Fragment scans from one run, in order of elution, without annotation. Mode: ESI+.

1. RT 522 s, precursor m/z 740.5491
|peak_mz|abundance|
|---:|---:|
|118.0859|86|
|125.0952|83|
|139.0207|98|
|177.1149|95|
|184.0738|1000|
|184.0969|94|
|185.0764|92|
|195.0143|106|
|242.8420|92|
|283.2821|86|
|337.1068|109|
|361.2703|88|
|426.8832|98|
|455.3157|80|
|481.0742|83|
|481.2966|83|
|533.1049|94|
|540.3723|80|
|550.4930|113|
|601.5143|132|
|666.5098|83|
|679.7335|80|
|697.4848|97|
|725.5556|129|
|729.5201|153|
|730.5458|85|
|736.5685|141|
|737.5830|80|

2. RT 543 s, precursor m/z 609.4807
|peak_mz|abundance|
|---:|---:|
|144.1101|88|
|145.8166|75|
|148.0842|138|
|154.1022|110|
|184.8860|84|
|191.1084|90|
|205.8965|135|
|221.1352|75|
|224.2322|90|
|252.0786|95|
|252.1259|122|
|285.1952|125|
|294.1165|97|
|309.1265|75|
|310.2845|95|
|325.2947|103|
|327.2258|1000|
|328.2296|434|
|331.1252|105|
|341.2504|75|
|353.1624|103|
|357.2612|93|
|395.2101|103|
|450.2010|101|
|506.1216|92|
|553.3844|107|
|607.3987|82|
|607.5212|136|

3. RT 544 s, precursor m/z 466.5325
|peak_mz|abundance|
|---:|---:|
|93.0735|113|
|127.1085|115|
|137.1330|88|
|155.0095|86|
|162.0571|92|
|165.0212|76|
|184.8860|96|
|201.0506|76|
|234.9150|86|
|242.2780|197|
|267.1373|57|
|269.3382|98|
|294.9831|57|
|321.1525|82|
|328.2341|73|
|332.1715|75|
|353.2671|75|
|361.0322|61|
|416.5016|54|
|461.9432|48|
|464.3775|94|
|466.5306|1000|

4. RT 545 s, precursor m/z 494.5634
|peak_mz|abundance|
|---:|---:|
|127.0883|82|
|147.1085|84|
|162.9998|71|
|168.0379|84|
|189.0009|78|
|283.2615|82|
|297.1586|71|
|299.2285|48|
|300.0509|67|
|308.1172|48|
|309.0985|106|
|367.9890|70|
|377.2675|45|
|405.3397|51|
|409.0181|62|
|452.3251|64|
|459.4600|62|
|477.3309|61|
|492.5532|85|
|494.5616|1000|

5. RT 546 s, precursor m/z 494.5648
|peak_mz|abundance|
|---:|---:|
|109.0751|71|
|124.9350|122|
|145.0711|56|
|155.0142|111|
|168.0328|51|
|184.0706|85|
|191.0782|70|
|241.8729|130|
|242.2750|56|
|243.1452|58|
|270.3408|86|
|283.1813|73|
|301.2022|66|
|317.0653|73|
|318.7773|128|
|327.1438|56|
|363.2908|96|
|376.3029|58|
|394.1834|83|
|400.7981|66|
|421.3272|98|
|436.2401|81|
|492.3970|71|
|492.5452|79|
|492.6838|86|
|494.5657|1000|

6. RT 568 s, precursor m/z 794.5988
|peak_mz|abundance|
|---:|---:|
|86.0994|92|
|98.9844|46|
|118.8517|41|
|124.9994|47|
|146.9815|96|
|164.9931|66|
|184.0723|1000|
|185.0764|61|
|195.0024|66|
|208.2078|46|
|219.2239|41|
|265.2564|42|
|273.2477|59|
|341.2946|70|
|603.5348|107|
|604.5368|90|
|605.5433|164|
|606.5558|125|
|607.5456|42|
|611.5159|84|
|651.5497|45|
|732.5801|43|
|733.5114|94|
|734.5051|51|
|735.5343|119|
|736.5325|92|
|792.5837|87|
|794.6084|128|

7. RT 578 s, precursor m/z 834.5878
|peak_mz|abundance|
|---:|---:|
|135.1200|132|
|140.0091|141|
|146.9802|402|
|153.9914|164|
|159.0975|125|
|169.0860|134|
|184.0750|1000|
|186.0720|159|
|313.1453|162|
|361.3085|125|
|475.4874|127|
|492.4743|372|
|493.5363|159|
|508.3564|125|
|651.5332|187|
|652.5862|141|
|653.5507|132|
|709.5035|136|
|745.4804|166|
|746.4957|206|
|747.4999|196|
|766.5632|169|
|768.5831|146|
|774.5319|189|
|774.5852|132|
|776.6030|148|
|780.5436|139|
|781.5887|132|

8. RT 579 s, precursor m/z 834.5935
|peak_mz|abundance|
|---:|---:|
|97.0643|123|
|117.0879|123|
|133.1035|121|
|146.9817|169|
|184.0712|1000|
|185.0791|125|
|213.0172|123|
|264.2636|138|
|289.1404|125|
|306.3059|125|
|341.2987|121|
|384.0358|144|
|493.4885|125|
|501.1304|140|
|513.1726|128|
|575.5045|123|
|597.4832|193|
|649.5123|158|
|651.5233|150|
|709.5053|150|
|721.4648|220|
|767.5833|161|
|768.5723|132|
|773.5125|169|
|775.5358|189|
|776.6058|123|
|780.5463|249|
|791.5797|134|

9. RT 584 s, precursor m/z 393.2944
|peak_mz|abundance|
|---:|---:|
|78.9630|57|
|85.9931|98|
|125.0707|105|
|132.0779|58|
|134.0177|55|
|134.8498|55|
|137.9235|108|
|148.0916|99|
|149.0246|1000|
|150.0278|319|
|151.0308|216|
|158.9595|110|
|159.1175|77|
|161.0743|74|
|167.0307|103|
|184.0735|101|
|188.1140|108|
|206.0851|93|
|228.1219|87|
|230.1530|74|
|244.1166|77|
|250.1039|50|
|281.1679|106|
|289.1740|60|
|316.1848|57|
|353.2226|60|
|377.2022|63|
|393.2923|77|

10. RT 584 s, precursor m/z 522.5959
|peak_mz|abundance|
|---:|---:|
|126.1133|47|
|139.0979|42|
|159.9913|38|
|162.9949|33|
|170.0696|41|
|173.0195|45|
|174.0198|38|
|184.0708|38|
|218.0806|40|
|224.0181|34|
|227.2101|37|
|269.3124|39|
|270.3155|72|
|271.3220|36|
|271.9088|33|
|305.1274|36|
|321.8765|38|
|327.1980|38|
|362.1939|51|
|366.8157|36|
|381.3277|34|
|399.7881|45|
|407.9337|47|
|421.4622|42|
|489.0899|51|
|498.2950|38|
|520.5805|51|
|522.5934|1000|

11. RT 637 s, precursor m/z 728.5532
|peak_mz|abundance|
|---:|---:|
|87.0432|121|
|120.9699|117|
|135.0970|131|
|137.1286|127|
|145.1216|123|
|146.9836|205|
|149.1289|127|
|164.0118|131|
|165.1671|136|
|175.9501|138|
|176.0661|125|
|184.0714|1000|
|190.0253|123|
|226.9539|215|
|227.1802|134|
|293.1292|119|
|320.9145|129|
|337.2688|175|
|338.2691|123|
|338.3232|121|
|339.2885|194|
|344.8593|121|
|363.2762|138|
|369.0008|138|
|439.3020|142|
|524.9296|125|
|545.4522|163|
|589.5406|140|

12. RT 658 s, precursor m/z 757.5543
|peak_mz|abundance|
|---:|---:|
|53.0217|124|
|146.9793|79|
|150.0065|95|
|167.0476|90|
|184.0728|1000|
|186.0755|72|
|207.9901|84|
|229.1470|85|
|232.8996|90|
|258.0060|75|
|284.9037|133|
|285.9919|83|
|302.0104|77|
|312.8886|83|
|335.9798|86|
|359.0262|86|
|359.8477|72|
|359.9760|75|
|383.1676|75|
|400.9339|72|
|404.1605|74|
|430.0803|72|
|475.8647|89|
|551.5101|75|
|697.4674|90|
|698.4783|92|
|754.1301|72|
|757.5490|107|

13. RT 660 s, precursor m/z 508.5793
|peak_mz|abundance|
|---:|---:|
|83.0961|78|
|93.0697|83|
|135.0055|158|
|151.0087|80|
|158.9670|77|
|167.0114|162|
|176.0659|127|
|184.8915|96|
|190.0234|92|
|194.0962|87|
|206.1306|86|
|240.2680|93|
|242.2813|86|
|245.0789|96|
|256.2969|87|
|270.3146|83|
|282.3126|100|
|286.3110|143|
|342.1693|93|
|346.9218|86|
|371.1572|90|
|408.2628|84|
|464.5132|95|
|466.5350|97|
|505.5362|95|
|506.5661|95|
|506.6184|89|
|508.5770|1000|

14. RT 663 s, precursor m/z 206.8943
|peak_mz|abundance|
|---:|---:|
|62.8857|145|
|83.0677|115|
|90.9780|143|
|97.0742|121|
|107.0667|130|
|118.0687|108|
|121.0804|145|
|124.0910|262|
|125.0931|128|
|136.0577|119|
|136.0901|106|
|138.9434|100|
|148.0873|368|
|148.1136|136|
|149.0719|219|
|149.0938|121|
|150.0669|1000|
|151.0505|71|
|151.0872|123|
|152.1299|97|
|160.0972|136|
|163.1170|91|
|165.1161|110|
|166.0988|147|
|192.0912|117|

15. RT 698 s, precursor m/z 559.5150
|peak_mz|abundance|
|---:|---:|
|58.9561|145|
|80.9503|116|
|87.9770|118|
|99.0782|147|
|135.0093|141|
|149.0222|122|
|161.1351|122|
|167.0426|131|
|184.9865|129|
|190.0222|114|
|200.0236|122|
|230.9804|147|
|239.1636|112|
|248.0368|118|
|253.9290|137|
|256.9122|118|
|257.1098|110|
|257.1353|131|
|274.9169|118|
|277.0767|120|
|293.1363|127|
|300.0104|118|
|300.7821|137|
|315.1893|118|
|317.1192|164|
|510.8880|108|
|557.4507|122|
|559.5175|1000|

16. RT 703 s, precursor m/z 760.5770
|peak_mz|abundance|
|---:|---:|
|151.1481|141|
|176.0687|144|
|177.1175|128|
|183.9926|116|
|184.0726|1000|
|185.0728|153|
|216.9243|210|
|264.8553|146|
|270.9657|146|
|298.9952|134|
|402.8228|121|
|430.9217|155|
|452.4230|118|
|487.9481|191|
|488.8751|148|
|491.3307|139|
|505.8228|121|
|524.9569|166|
|530.9679|146|
|569.9569|132|
|598.8951|121|
|608.8212|166|
|610.6522|121|
|611.6351|123|
|646.6192|130|
|704.3685|118|
|758.5757|561|
|760.5829|353|

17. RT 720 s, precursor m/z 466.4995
|peak_mz|abundance|
|---:|---:|
|134.0754|118|
|135.0010|69|
|159.0073|69|
|159.9915|101|
|160.0267|129|
|166.1317|92|
|176.0583|94|
|184.8837|101|
|192.1242|165|
|192.9876|137|
|198.0184|79|
|204.0584|137|
|215.1755|82|
|215.2543|124|
|228.2363|107|
|230.9894|109|
|240.8512|75|
|242.2476|135|
|242.2752|105|
|250.1293|97|
|253.1154|114|
|256.2975|122|
|257.2627|114|
|323.2550|77|
|354.3672|127|
|358.0665|129|
|438.2779|97|
|466.4950|1000|

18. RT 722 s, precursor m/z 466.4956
|peak_mz|abundance|
|---:|---:|
|80.9520|92|
|90.9750|139|
|102.0905|114|
|107.0852|113|
|120.9830|94|
|135.0045|118|
|138.9035|126|
|147.0148|103|
|158.9622|98|
|163.0511|98|
|172.9831|96|
|180.9931|101|
|184.8884|148|
|198.9930|83|
|206.9337|109|
|214.1910|131|
|214.2143|83|
|242.2441|131|
|242.2847|94|
|254.9879|101|
|292.0480|101|
|301.0785|96|
|372.7756|111|
|375.1706|86|
|451.5230|120|
|462.0595|88|
|464.5241|90|
|466.4965|1000|

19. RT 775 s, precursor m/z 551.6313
|peak_mz|abundance|
|---:|---:|
|82.9441|243|
|104.0036|270|
|135.0070|235|
|148.0362|341|
|148.9348|274|
|162.9988|283|
|167.0425|243|
|173.0773|288|
|175.0364|279|
|187.0170|265|
|189.0178|288|
|196.8676|230|
|202.0868|279|
|223.9530|252|
|226.9541|243|
|256.8166|248|
|262.0966|296|
|282.3127|235|
|286.9543|230|
|287.0992|345|
|295.1101|265|
|296.2655|230|
|314.8857|235|
|450.4171|252|
|495.0129|319|
|508.5500|288|
|520.5803|243|
|551.6271|1000|

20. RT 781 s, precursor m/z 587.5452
|peak_mz|abundance|
|---:|---:|
|80.9483|146|
|90.9740|112|
|107.0521|114|
|107.9631|96|
|129.0523|108|
|134.9991|118|
|147.0146|110|
|150.9403|102|
|155.9661|136|
|163.0050|104|
|213.9812|116|
|216.9228|132|
|226.9491|112|
|230.9830|146|
|234.0298|122|
|251.0351|114|
|256.9085|102|
|257.0455|116|
|278.9953|116|
|289.1434|114|
|321.9084|96|
|338.0961|104|
|348.9129|110|
|400.8419|114|
|459.1321|108|
|522.5178|130|
|584.8599|96|
|587.5449|1000|

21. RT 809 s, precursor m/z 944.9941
|peak_mz|abundance|
|---:|---:|
|86.1056|385|
|120.0859|346|
|129.1066|352|
|149.1312|358|
|260.1945|285|
|313.1416|257|
|328.2416|285|
|332.8170|274|
|366.1497|402|
|367.1432|374|
|381.1698|425|
|386.9120|263|
|396.1674|358|
|481.3004|363|
|499.6848|257|
|621.6505|279|
|650.5017|285|
|653.8472|274|
|661.6680|330|
|680.6400|330|
|753.8676|313|
|757.7313|268|
|758.6071|274|
|791.2213|430|
|825.6810|313|
|906.6473|307|
|916.4603|263|
|944.9915|1000|

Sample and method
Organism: Homo sapiens
MS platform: maXis
Material: sputum
Method: C18 reversed-phase, positive ESI, maXis qTOF
Project: Cross Sectional CF Sputum Samples
Keywords: cystic fibrosis, sputum
MassIVE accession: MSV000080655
